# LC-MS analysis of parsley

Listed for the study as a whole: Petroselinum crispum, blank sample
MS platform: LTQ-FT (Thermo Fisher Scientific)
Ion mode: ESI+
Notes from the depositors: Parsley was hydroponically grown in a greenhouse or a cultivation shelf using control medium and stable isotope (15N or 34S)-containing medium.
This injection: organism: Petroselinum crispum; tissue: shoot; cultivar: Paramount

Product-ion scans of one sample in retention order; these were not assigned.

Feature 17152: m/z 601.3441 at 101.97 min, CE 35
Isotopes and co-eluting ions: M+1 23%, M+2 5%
mz=181.9452 int=120
mz=235.1687 int=402
mz=242.0471 int=150
mz=293.2768 int=335
mz=402.3826 int=266
mz=433.4578 int=794
mz=487.4989 int=241
mz=513.3068 int=297
mz=515.4116 int=211
mz=516.2285 int=121
mz=527.5773 int=202
mz=543.6172 int=436
mz=584.1979 int=999
mz=585.7228 int=243

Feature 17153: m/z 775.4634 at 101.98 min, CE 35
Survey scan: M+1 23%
mz=299.2888 int=208
mz=379.3632 int=334
mz=461.1820 int=285
mz=465.1531 int=253
mz=491.4178 int=207
mz=529.4939 int=687
mz=602.9291 int=292
mz=657.1706 int=578
mz=660.7084 int=207
mz=687.6754 int=582
mz=715.4741 int=291
mz=716.8170 int=623
mz=728.6026 int=309
mz=757.4154 int=999

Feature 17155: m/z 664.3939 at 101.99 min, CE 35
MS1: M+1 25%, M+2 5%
mz=190.9274 int=278
mz=207.0621 int=256
mz=219.0400 int=336
mz=221.0540 int=206
mz=234.9933 int=481
mz=250.9548 int=606
mz=263.0270 int=493
mz=279.0210 int=181
mz=295.0106 int=221
mz=323.0183 int=240
mz=551.2957 int=473
mz=552.3200 int=190
mz=607.2877 int=999
mz=608.3814 int=357

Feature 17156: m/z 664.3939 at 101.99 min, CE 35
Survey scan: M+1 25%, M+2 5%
mz=190.9245 int=491
mz=206.9690 int=531
mz=218.9661 int=709
mz=221.0127 int=334
mz=234.9374 int=896
mz=251.0081 int=999
mz=263.0052 int=926
mz=279.0005 int=407
mz=294.9630 int=328
mz=322.8746 int=543
mz=350.7227 int=231
mz=366.9100 int=275
mz=556.8740 int=283
mz=608.3365 int=220

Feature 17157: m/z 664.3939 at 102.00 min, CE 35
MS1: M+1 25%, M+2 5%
mz=190.9909 int=448
mz=219.0345 int=468
mz=220.9612 int=651
mz=223.0779 int=493
mz=234.8954 int=999
mz=236.0871 int=505
mz=237.0681 int=775
mz=251.2103 int=580
mz=252.1264 int=538
mz=253.0031 int=840
mz=263.0681 int=817
mz=265.0854 int=601
mz=322.8301 int=680
mz=324.0106 int=427

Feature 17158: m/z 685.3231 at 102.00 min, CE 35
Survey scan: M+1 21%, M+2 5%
mz=227.1848 int=530
mz=291.2098 int=557
mz=389.2554 int=589
mz=423.3461 int=728
mz=467.3807 int=716
mz=499.3657 int=756
mz=536.8249 int=586
mz=589.4772 int=807
mz=596.4070 int=551
mz=625.2950 int=559
mz=627.1642 int=601
mz=649.4896 int=661
mz=666.5029 int=838
mz=667.6218 int=999

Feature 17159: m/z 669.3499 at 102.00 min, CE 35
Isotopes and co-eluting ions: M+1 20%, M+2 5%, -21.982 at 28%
mz=407.3215 int=999

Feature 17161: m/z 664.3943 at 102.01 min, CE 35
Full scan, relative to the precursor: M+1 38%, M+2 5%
mz=191.0932 int=684
mz=208.0823 int=346
mz=219.0408 int=369
mz=219.9275 int=458
mz=220.9978 int=758
mz=234.9934 int=921
mz=235.9571 int=600
mz=237.1521 int=377
mz=251.0823 int=795
mz=252.0641 int=534
mz=253.0833 int=999
mz=263.0028 int=721
mz=264.0706 int=345
mz=279.1961 int=409

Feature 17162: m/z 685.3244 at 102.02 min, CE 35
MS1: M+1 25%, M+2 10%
mz=327.2719 int=538
mz=414.3025 int=544
mz=471.1439 int=766
mz=473.4042 int=496
mz=477.9634 int=654
mz=485.6719 int=514
mz=575.7672 int=516
mz=603.3881 int=623
mz=627.5282 int=670
mz=629.5527 int=506
mz=639.5912 int=719
mz=649.2346 int=999
mz=657.7711 int=607
mz=669.4285 int=745

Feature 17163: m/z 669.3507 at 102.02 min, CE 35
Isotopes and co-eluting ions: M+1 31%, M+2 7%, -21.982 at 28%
mz=208.9490 int=619
mz=236.7788 int=427
mz=255.0863 int=444
mz=264.1136 int=542
mz=407.3107 int=999

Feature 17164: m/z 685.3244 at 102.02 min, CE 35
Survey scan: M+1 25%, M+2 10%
mz=311.1207 int=285
mz=371.4164 int=542
mz=400.6788 int=263
mz=423.3669 int=198
mz=429.8108 int=444
mz=479.1808 int=172
mz=517.3463 int=317
mz=529.8055 int=212
mz=565.7707 int=176
mz=586.3483 int=231
mz=611.4068 int=519
mz=627.7996 int=705
mz=641.3547 int=340
mz=667.5135 int=999

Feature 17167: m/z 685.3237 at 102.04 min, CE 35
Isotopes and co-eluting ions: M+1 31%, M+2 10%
mz=264.9082 int=241
mz=343.1887 int=240
mz=435.3832 int=193
mz=440.4255 int=193
mz=495.2364 int=501
mz=558.5267 int=240
mz=605.0851 int=216
mz=611.1895 int=179
mz=618.3068 int=206
mz=626.6503 int=446
mz=627.6653 int=999
mz=643.4553 int=206
mz=654.5926 int=193
mz=667.3504 int=858

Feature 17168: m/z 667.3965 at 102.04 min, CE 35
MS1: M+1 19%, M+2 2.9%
mz=207.8275 int=461
mz=208.9942 int=460
mz=218.9721 int=481
mz=220.0425 int=526
mz=221.0291 int=488
mz=222.0382 int=457
mz=234.9307 int=904
mz=235.9672 int=630
mz=237.0558 int=545
mz=252.0737 int=825
mz=252.9710 int=756
mz=254.0595 int=631
mz=264.0065 int=686
mz=265.0769 int=999

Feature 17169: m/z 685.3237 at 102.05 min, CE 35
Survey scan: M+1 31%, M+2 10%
mz=351.1810 int=198
mz=359.3198 int=233
mz=406.8331 int=261
mz=474.7665 int=460
mz=525.4144 int=262
mz=531.4142 int=251
mz=544.6157 int=279
mz=612.7005 int=258
mz=627.4584 int=357
mz=628.4034 int=203
mz=629.3963 int=248
mz=642.5435 int=999
mz=668.7341 int=674
mz=669.5291 int=595

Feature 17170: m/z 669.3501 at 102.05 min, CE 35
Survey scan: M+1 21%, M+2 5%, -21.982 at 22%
mz=407.2732 int=999

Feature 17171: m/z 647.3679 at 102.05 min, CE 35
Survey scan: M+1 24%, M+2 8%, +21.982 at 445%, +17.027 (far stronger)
mz=367.0873 int=367
mz=383.4108 int=231
mz=403.4811 int=355
mz=423.2404 int=999
mz=445.4953 int=234
mz=460.2795 int=468
mz=479.3516 int=573
mz=558.6585 int=384
mz=576.6745 int=259
mz=591.3210 int=930
mz=617.6442 int=360
mz=628.3557 int=381
mz=629.4565 int=624
mz=630.6594 int=310

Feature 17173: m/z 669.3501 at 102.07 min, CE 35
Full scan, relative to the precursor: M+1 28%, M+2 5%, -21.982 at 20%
mz=669.3741 int=999

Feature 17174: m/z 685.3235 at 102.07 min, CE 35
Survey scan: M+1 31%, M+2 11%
mz=239.1013 int=314
mz=418.8359 int=310
mz=477.2759 int=615
mz=513.1844 int=171
mz=523.3461 int=234
mz=535.0460 int=454
mz=557.6545 int=242
mz=575.0834 int=370
mz=599.4442 int=260
mz=621.3466 int=526
mz=627.6446 int=999
mz=629.0029 int=416
mz=668.8840 int=568
mz=669.4906 int=445

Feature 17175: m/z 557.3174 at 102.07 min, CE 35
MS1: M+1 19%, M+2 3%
mz=157.9677 int=183
mz=198.0639 int=180
mz=222.8774 int=357
mz=288.2905 int=162
mz=347.1855 int=138
mz=366.2711 int=109
mz=392.0822 int=124
mz=483.2662 int=149
mz=493.5338 int=109
mz=498.5569 int=219
mz=511.4614 int=280
mz=529.3954 int=458
mz=539.5330 int=999
mz=547.9190 int=159

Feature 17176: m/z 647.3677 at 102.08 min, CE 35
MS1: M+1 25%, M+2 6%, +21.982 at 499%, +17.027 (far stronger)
mz=258.2598 int=115
mz=269.1195 int=193
mz=289.0494 int=171
mz=323.3192 int=109
mz=359.1511 int=274
mz=366.7828 int=612
mz=379.2026 int=317
mz=410.3823 int=135
mz=423.1226 int=262
mz=479.1049 int=417
mz=479.7706 int=118
mz=511.3090 int=119
mz=591.4340 int=999
mz=629.5818 int=239

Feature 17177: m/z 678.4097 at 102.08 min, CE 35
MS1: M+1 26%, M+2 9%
mz=191.0493 int=422
mz=202.8792 int=205
mz=206.9167 int=562
mz=219.0982 int=556
mz=221.0754 int=999
mz=234.9596 int=729
mz=251.0437 int=924
mz=263.1340 int=764
mz=265.0129 int=279
mz=278.9520 int=444
mz=295.0986 int=466
mz=307.0424 int=259
mz=350.8813 int=127
mz=367.1072 int=118

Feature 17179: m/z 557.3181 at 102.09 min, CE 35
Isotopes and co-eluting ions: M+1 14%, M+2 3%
mz=227.0905 int=999
mz=265.1193 int=356
mz=302.3320 int=257
mz=335.1024 int=291
mz=361.4221 int=271
mz=370.3013 int=454
mz=456.8484 int=402
mz=465.4125 int=527
mz=485.2559 int=321
mz=521.7020 int=431
mz=523.3079 int=285
mz=529.8279 int=671
mz=538.6398 int=635
mz=539.4848 int=538

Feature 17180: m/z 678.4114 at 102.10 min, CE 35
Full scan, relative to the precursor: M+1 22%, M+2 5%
mz=191.1055 int=209
mz=206.9851 int=709
mz=218.9555 int=798
mz=221.1294 int=714
mz=234.9371 int=587
mz=251.1538 int=999
mz=261.1886 int=97
mz=262.9926 int=944
mz=264.9428 int=345
mz=279.0276 int=163
mz=295.0111 int=239
mz=322.9648 int=413
mz=350.7120 int=153
mz=366.9974 int=101

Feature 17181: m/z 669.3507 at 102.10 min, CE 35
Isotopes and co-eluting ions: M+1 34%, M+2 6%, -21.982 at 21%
mz=363.3936 int=530
mz=406.7254 int=189
mz=407.3259 int=999
mz=408.4448 int=249
mz=453.5147 int=169
mz=485.3215 int=165
mz=495.7256 int=200
mz=517.4574 int=306
mz=539.3326 int=172
mz=567.5135 int=194
mz=595.3247 int=195
mz=613.3597 int=217
mz=614.3215 int=626
mz=656.8524 int=259

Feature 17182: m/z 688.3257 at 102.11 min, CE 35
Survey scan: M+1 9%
mz=244.2801 int=287
mz=319.0770 int=247
mz=433.2348 int=168
mz=441.2755 int=299
mz=469.0856 int=225
mz=573.7275 int=358
mz=582.9003 int=314
mz=600.9828 int=165
mz=611.3204 int=196
mz=628.4440 int=142
mz=629.8636 int=266
mz=652.5169 int=148
mz=669.5457 int=999
mz=670.6126 int=399

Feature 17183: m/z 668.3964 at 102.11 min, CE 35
mz=191.1161 int=433
mz=220.2390 int=597
mz=221.0608 int=931
mz=222.0473 int=457
mz=223.1399 int=487
mz=234.8247 int=999
mz=237.0707 int=596
mz=252.1799 int=585
mz=253.0998 int=838
mz=265.0893 int=984
mz=322.9296 int=426
mz=323.9517 int=425
mz=397.7487 int=432
mz=407.2468 int=812

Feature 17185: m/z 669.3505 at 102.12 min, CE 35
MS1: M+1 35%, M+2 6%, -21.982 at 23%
mz=363.4242 int=210
mz=364.2163 int=130
mz=389.0175 int=235
mz=407.2031 int=999
mz=409.2089 int=135
mz=455.3942 int=122
mz=481.5258 int=168
mz=551.1561 int=223
mz=568.2810 int=115
mz=607.2991 int=109
mz=611.1870 int=136
mz=613.6921 int=125
mz=640.4919 int=131
mz=641.4212 int=124

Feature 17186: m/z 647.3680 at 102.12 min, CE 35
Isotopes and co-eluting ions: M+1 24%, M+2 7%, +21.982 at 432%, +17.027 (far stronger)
mz=368.4220 int=605
mz=397.4774 int=818
mz=493.5501 int=612
mz=535.3781 int=182
mz=591.6481 int=459
mz=617.2619 int=261
mz=629.4655 int=368
mz=630.2839 int=999
mz=631.3949 int=623

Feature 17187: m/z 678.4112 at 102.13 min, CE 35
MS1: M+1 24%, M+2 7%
mz=190.9913 int=299
mz=207.0312 int=644
mz=218.9861 int=744
mz=221.1042 int=967
mz=222.1507 int=188
mz=234.9326 int=801
mz=250.9964 int=999
mz=262.9497 int=855
mz=264.0123 int=200
mz=265.0175 int=176
mz=278.9497 int=276
mz=306.8786 int=163
mz=322.9763 int=454
mz=366.9362 int=198

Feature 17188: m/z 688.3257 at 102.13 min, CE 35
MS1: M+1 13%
mz=239.0562 int=801
mz=385.2994 int=223
mz=397.4594 int=450
mz=399.0868 int=345
mz=416.2617 int=697
mz=585.3216 int=342
mz=595.5131 int=650
mz=604.0997 int=619
mz=627.3597 int=999
mz=657.2484 int=497
mz=669.3828 int=719
